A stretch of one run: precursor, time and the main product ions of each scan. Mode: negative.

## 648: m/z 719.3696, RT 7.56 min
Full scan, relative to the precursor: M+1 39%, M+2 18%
(719.3699 100%)

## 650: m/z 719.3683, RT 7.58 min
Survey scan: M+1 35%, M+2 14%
(719.3680 100%)

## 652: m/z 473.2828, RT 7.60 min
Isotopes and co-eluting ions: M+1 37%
(473.2854 100%) (473.3804 20%)

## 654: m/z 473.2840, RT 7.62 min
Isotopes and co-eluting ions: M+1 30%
(473.2773 100%) (473.3872 22%)

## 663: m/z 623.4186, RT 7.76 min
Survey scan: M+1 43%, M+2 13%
(443.3538 100%) (444.3565 33%)

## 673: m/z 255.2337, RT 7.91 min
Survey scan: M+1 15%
(255.2339 100%)

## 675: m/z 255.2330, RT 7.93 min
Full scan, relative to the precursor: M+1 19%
(255.2331 100%)

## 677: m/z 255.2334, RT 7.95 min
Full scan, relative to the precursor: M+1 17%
(255.2334 100%)

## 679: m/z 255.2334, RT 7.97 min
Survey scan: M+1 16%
(255.2331 100%)

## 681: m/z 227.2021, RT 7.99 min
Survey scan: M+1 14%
(209.1901 15%) (227.2010 100%)

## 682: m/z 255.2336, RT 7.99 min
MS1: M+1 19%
(255.2315 100%)

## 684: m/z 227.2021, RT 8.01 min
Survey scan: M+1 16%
(227.2028 100%)

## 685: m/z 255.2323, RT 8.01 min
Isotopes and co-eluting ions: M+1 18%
(255.2331 100%)

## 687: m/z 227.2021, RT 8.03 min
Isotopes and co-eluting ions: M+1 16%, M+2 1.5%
(188.9411 8%) (227.2009 100%)

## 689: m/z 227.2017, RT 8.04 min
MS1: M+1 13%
(188.9403 31%) (206.9485 14%) (227.2000 100%)

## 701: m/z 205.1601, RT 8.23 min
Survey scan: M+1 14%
(205.1599 100%)

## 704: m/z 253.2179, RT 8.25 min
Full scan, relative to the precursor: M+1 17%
(253.2194 100%)

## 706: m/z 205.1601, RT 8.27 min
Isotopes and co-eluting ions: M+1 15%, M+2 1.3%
(189.1279 2%) (205.1601 100%)

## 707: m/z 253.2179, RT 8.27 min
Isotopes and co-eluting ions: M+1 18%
(253.2182 100%)

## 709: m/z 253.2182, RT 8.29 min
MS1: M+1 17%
(253.2180 100%)

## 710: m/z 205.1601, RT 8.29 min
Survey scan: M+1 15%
(189.1290 3%) (205.1604 100%)

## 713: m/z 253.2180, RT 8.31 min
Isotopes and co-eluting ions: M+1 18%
(253.2186 100%)

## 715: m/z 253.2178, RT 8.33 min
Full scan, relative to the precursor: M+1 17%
(253.2170 100%)

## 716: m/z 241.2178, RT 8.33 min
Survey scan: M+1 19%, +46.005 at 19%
(241.2055 18%) (241.2190 100%)

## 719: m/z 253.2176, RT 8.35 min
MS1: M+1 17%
(235.2082 6%) (253.2172 100%)

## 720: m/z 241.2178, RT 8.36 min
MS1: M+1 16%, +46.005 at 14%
(204.0598 24%) (241.2183 100%)

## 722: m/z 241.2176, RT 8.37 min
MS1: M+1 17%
(241.2195 100%)

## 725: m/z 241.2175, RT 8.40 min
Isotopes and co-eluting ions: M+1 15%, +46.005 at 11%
(112.9860 31%) (241.2172 100%)

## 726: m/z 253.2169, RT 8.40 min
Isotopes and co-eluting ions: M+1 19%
(253.2184 100%)

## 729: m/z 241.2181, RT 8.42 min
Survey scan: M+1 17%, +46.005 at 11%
(222.0688 27%) (241.2189 100%)

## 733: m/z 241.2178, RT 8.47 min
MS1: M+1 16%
(241.2165 100%)

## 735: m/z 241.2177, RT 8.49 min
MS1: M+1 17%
(241.2187 100%)

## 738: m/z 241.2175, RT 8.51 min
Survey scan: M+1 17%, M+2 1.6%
(222.0733 4%) (241.2185 100%)

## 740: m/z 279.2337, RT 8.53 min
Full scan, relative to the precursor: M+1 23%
(279.2335 100%)

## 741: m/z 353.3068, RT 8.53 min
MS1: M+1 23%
(141.1309 9%) (353.3066 100%)

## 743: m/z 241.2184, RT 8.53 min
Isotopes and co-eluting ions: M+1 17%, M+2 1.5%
(241.2183 100%)

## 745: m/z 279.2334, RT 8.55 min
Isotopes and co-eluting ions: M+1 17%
(279.2347 100%)

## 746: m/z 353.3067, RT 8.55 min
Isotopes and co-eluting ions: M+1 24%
(300.9857 8%) (353.3069 100%)

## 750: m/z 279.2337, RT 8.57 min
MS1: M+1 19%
(279.2343 100%)

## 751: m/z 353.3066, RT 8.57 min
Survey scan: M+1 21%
(353.3063 100%)

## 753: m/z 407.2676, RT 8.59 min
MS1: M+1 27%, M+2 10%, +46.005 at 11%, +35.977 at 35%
(389.2552 100%) (390.2572 34%) (407.2635 58%)

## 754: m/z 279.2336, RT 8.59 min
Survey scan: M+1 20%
(279.2346 100%)

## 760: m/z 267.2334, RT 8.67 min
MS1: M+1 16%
(267.2312 100%)

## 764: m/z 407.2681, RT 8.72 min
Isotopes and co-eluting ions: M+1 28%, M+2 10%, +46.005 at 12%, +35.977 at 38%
(389.2556 100%) (390.2621 17%) (407.2667 32%)

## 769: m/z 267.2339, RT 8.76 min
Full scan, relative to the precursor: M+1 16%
(267.2318 100%)

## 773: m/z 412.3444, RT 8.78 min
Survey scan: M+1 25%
(334.3148 100%)

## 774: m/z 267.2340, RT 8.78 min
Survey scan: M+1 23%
(267.2344 100%)

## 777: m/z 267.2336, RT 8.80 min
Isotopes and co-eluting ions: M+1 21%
(267.2335 100%)

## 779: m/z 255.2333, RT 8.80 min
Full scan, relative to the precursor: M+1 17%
(255.2336 100%)

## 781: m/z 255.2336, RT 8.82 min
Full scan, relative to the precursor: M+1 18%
(254.2202 20%) (255.2333 100%)

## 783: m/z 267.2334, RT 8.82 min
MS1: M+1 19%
(267.2130 30%) (267.2324 100%)

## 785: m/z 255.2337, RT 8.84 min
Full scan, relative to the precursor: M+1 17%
(255.2338 100%)

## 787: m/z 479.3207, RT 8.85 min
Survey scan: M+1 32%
(126.9052 23%) (479.3200 100%)

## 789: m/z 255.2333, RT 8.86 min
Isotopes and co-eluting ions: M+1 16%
(255.2331 100%)

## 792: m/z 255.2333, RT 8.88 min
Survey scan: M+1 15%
(254.2224 20%) (255.2337 100%)

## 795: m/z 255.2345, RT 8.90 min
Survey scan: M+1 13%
(255.2323 100%)

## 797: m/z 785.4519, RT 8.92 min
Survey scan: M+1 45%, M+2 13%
(126.9036 16%) (251.2011 17%) (253.2163 19%) (783.4870 14%) (785.4521 100%)

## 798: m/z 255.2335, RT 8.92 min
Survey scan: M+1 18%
(130.4113 5%) (255.2327 100%)

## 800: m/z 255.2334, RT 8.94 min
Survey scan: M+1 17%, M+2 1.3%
(237.2235 2%) (255.2334 100%)

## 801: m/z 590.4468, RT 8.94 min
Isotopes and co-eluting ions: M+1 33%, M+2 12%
(256.2317 13%) (588.4120 10%) (590.4476 100%)

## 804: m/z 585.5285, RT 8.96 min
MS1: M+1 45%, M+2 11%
(255.2338 100%) (256.2368 15%)

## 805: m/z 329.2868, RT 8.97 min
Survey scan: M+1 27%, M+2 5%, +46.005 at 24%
(222.1523 3%) (311.2811 9%) (313.2573 6%) (329.2896 100%)

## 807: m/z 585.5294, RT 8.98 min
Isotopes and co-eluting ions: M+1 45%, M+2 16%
(255.2335 100%) (256.2368 17%)

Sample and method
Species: Asparagopsis taxiformis
MS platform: Bruker timsTOF
Sample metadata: time: Summer; sampling year: 2023; material: gametophyte thalli; fractiontype: I'; month: 6
Project: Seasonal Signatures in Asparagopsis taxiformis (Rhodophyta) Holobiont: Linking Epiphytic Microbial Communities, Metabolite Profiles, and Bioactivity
